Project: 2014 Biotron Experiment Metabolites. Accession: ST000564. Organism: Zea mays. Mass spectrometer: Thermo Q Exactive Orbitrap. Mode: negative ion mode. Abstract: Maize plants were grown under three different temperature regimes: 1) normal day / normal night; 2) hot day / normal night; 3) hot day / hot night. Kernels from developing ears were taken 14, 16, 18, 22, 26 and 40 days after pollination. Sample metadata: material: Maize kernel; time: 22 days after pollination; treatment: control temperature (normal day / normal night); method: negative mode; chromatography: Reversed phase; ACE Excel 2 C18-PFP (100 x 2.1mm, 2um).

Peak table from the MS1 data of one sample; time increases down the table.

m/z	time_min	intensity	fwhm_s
195.936	0.10	3.3e4	2
155.046	0.10	3.1e4	8
83.024	0.11	4.1e5	19
112.004	0.11	1.9e5	18
123.009	0.11	1.5e5	10
135.020	0.11	8.0e4	15
126.020	0.11	7.0e4	18
84.008	0.11	6.9e4	8
115.015	0.11	7.5e4	36
122.025	0.11	7.4e4	13
112.040	0.11	7.4e4	32
140.035	0.11	4.0e4	16
111.009	0.12	7.6e4	17
127.999	0.12	6.1e4	14
129.976	0.12	5.7e4	33
155.991	0.12	4.1e4	15
129.030	0.12	3.1e4	11
166.924	0.12	9.7e4	32
154.928	0.12	8.9e4	33
130.014	0.12	7.9e4	8
113.981	0.12	5.7e4	6
102.019	0.12	3.9e4	17
116.035	0.12	3.4e4	20
142.947	0.12	3.2e4	33
139.004	0.12	3.2e4	36
72.992	0.13	1.5e5	24
99.008	0.13	1.2e5	33
96.009	0.13	9.8e4	27
137.024	0.13	4.7e4	24
127.015	0.14	3.6e5	30
85.004	0.14	3.6e5	13
139.015	0.14	5.6e4	26
103.003	0.14	4.6e4	12
98.024	0.14	1.6e5	39
164.927	0.15	3.2e5	32
110.025	0.15	9.1e4	33
232.914	0.15	8.6e4	32
98.975	0.15	5.3e4	6
114.002	0.15	4.4e4	13
162.908	0.15	3.7e4	32
115.991	0.15	5.6e4	9
175.959	0.17	1.2e5	33
93.028	0.17	4.6e4	10
112.973	0.18	3.9e4	6
153.947	0.18	3.1e4	16
178.949	0.18	8.3e4	33
92.928	0.18	3.4e4	16
300.902	0.19	6.2e4	33
98.975	0.20	3.9e4	1
178.884	0.21	3.6e4	32
92.974	0.21	3.3e4	34
103.015	0.22	1.4e5	27
101.975	0.22	3.7e4	27
170.944	0.23	4.2e4	32
112.982	0.24	5.2e4	29
112.972	0.24	3.2e4	9
201.932	0.26	4.0e4	34
124.983	0.27	4.7e4	33
186.002	0.27	5.2e4	28
304.914	0.28	1.0e5	32
170.941	0.28	2.2e5	36
238.892	0.28	1.4e5	34
199.936	0.28	8.2e4	34
248.909	0.30	6.2e4	33
208.917	0.30	3.6e4	33
166.908	0.30	3.2e4	31
113.989	0.32	1.6e5	35
196.941	0.32	1.2e5	34
368.889	0.32	4.1e4	32
174.934	0.34	4.8e4	34
328.894	0.34	4.3e4	33
188.907	0.35	6.4e4	33
378.917	0.37	1.5e5	32
322.913	0.38	4.2e4	32
118.993	0.38	3.4e4	1
334.911	0.39	1.3e5	33
254.926	0.39	9.5e4	32
171.941	0.39	6.7e4	34
220.965	0.40	3.2e4	32
272.890	0.40	3.1e4	32
84.990	0.40	1.4e5	21
234.912	0.41	4.1e4	32
146.961	0.41	2.1e5	33
256.900	0.41	5.0e4	32
310.930	0.42	3.1e5	33
240.928	0.42	1.6e5	29
200.933	0.42	9.0e4	34
236.916	0.42	3.5e4	22
146.947	0.43	1.0e5	30
220.923	0.43	3.3e4	29
111.008	0.44	3.9e4	1
232.902	0.44	8.9e4	33
197.940	0.45	1.2e5	34
111.009	0.46	4.3e4	3
264.908	0.46	3.3e4	29
446.906	0.47	5.0e4	31
188.912	0.47	1.8e5	33
75.008	0.47	1.3e5	26
384.935	0.47	9.0e4	32
226.927	0.47	8.7e4	33
189.889	0.47	3.6e4	22
260.873	0.48	4.1e4	32
286.933	0.48	3.6e4	26
248.918	0.48	9.5e4	33
204.902	0.48	4.2e4	33
118.993	0.48	4.2e4	7
266.923	0.49	8.8e4	35
322.898	0.49	3.7e4	34
154.996	0.49	3.2e4	30
176.960	0.50	4.7e4	33
196.920	0.50	1.3e5	29
254.885	0.51	3.2e4	17
111.009	0.51	4.2e4	1
312.942	0.52	2.1e5	28
178.958	0.52	9.3e4	30
128.980	0.52	6.0e4	29
150.963	0.52	5.2e4	30
194.966	0.52	3.4e4	32
306.926	0.53	1.4e5	29
202.941	0.53	3.8e4	26
112.972	0.53	3.9e4	10
246.945	0.54	1.8e5	27
218.946	0.54	1.7e5	29
201.968	0.54	6.1e4	27
316.948	0.54	2.4e5	32
308.915	0.54	8.5e4	28
118.993	0.54	4.0e4	13
176.936	0.55	2.2e5	34
198.918	0.55	5.5e4	33
186.965	0.56	5.9e4	28
186.929	0.56	3.8e4	32
178.983	0.56	3.6e4	17
249.964	0.56	3.1e4	32
172.940	0.57	8.2e4	31
424.919	0.57	6.7e4	27
154.946	0.57	5.9e4	35
402.898	0.57	3.9e4	30
118.998	0.57	8.3e4	33
222.920	0.57	4.9e4	33
220.939	0.58	1.4e5	31
228.960	0.58	1.1e5	27
376.902	0.58	4.8e4	28
418.902	0.58	5.0e4	25
173.937	0.58	4.3e4	34
224.963	0.59	1.2e5	26
170.921	0.59	6.0e4	30
284.917	0.59	4.3e4	24
222.947	0.59	3.4e4	24
84.990	0.60	1.4e5	10
262.935	0.60	9.2e4	27
152.958	0.60	8.9e4	29
208.947	0.60	8.9e4	28
243.947	0.60	4.8e4	32
452.923	0.60	3.7e4	32
96.960	0.61	1.7e5	35
232.944	0.61	1.4e5	33
318.829	0.61	4.2e4	34
128.947	0.61	4.2e4	34
242.906	0.61	3.8e4	23
334.924	0.61	3.3e4	23
344.880	0.61	3.1e4	32
268.952	0.63	1.0e5	17
160.842	0.64	9.5e4	2
162.839	0.64	9.4e4	2
286.921	0.64	5.8e4	1
126.881	0.64	5.6e4	3
128.878	0.64	4.0e4	4
362.941	0.64	2.2e5	3
232.932	0.64	1.2e5	4
172.868	0.64	6.3e4	3
278.937	0.64	5.8e4	4
300.919	0.64	5.5e4	4
336.941	0.64	5.1e4	2
360.925	0.64	4.4e4	3
352.910	0.64	3.9e4	3
164.836	0.64	3.3e4	2
450.922	0.64	3.2e4	1
174.829	0.65	2.0e5	2
292.937	0.65	1.3e5	3
218.934	0.65	1.1e5	4
164.944	0.65	8.4e4	4
284.924	0.65	8.1e4	3
268.940	0.65	7.9e4	3
222.934	0.65	7.6e4	4
402.926	0.65	6.6e4	3
176.826	0.65	6.1e4	2
346.911	0.65	6.1e4	3
244.910	0.65	3.4e4	3
224.950	0.65	4.1e5	4
227.966	0.65	3.7e5	4
210.950	0.65	2.7e5	4
149.950	0.65	7.6e4	4
406.918	0.65	7.1e4	3
430.927	0.65	5.9e4	4
128.968	0.65	5.2e4	3
240.960	0.65	4.8e4	3
164.935	0.65	4.8e4	3
380.904	0.65	4.2e4	3
146.934	0.65	3.7e4	2
200.953	0.66	3.9e5	3
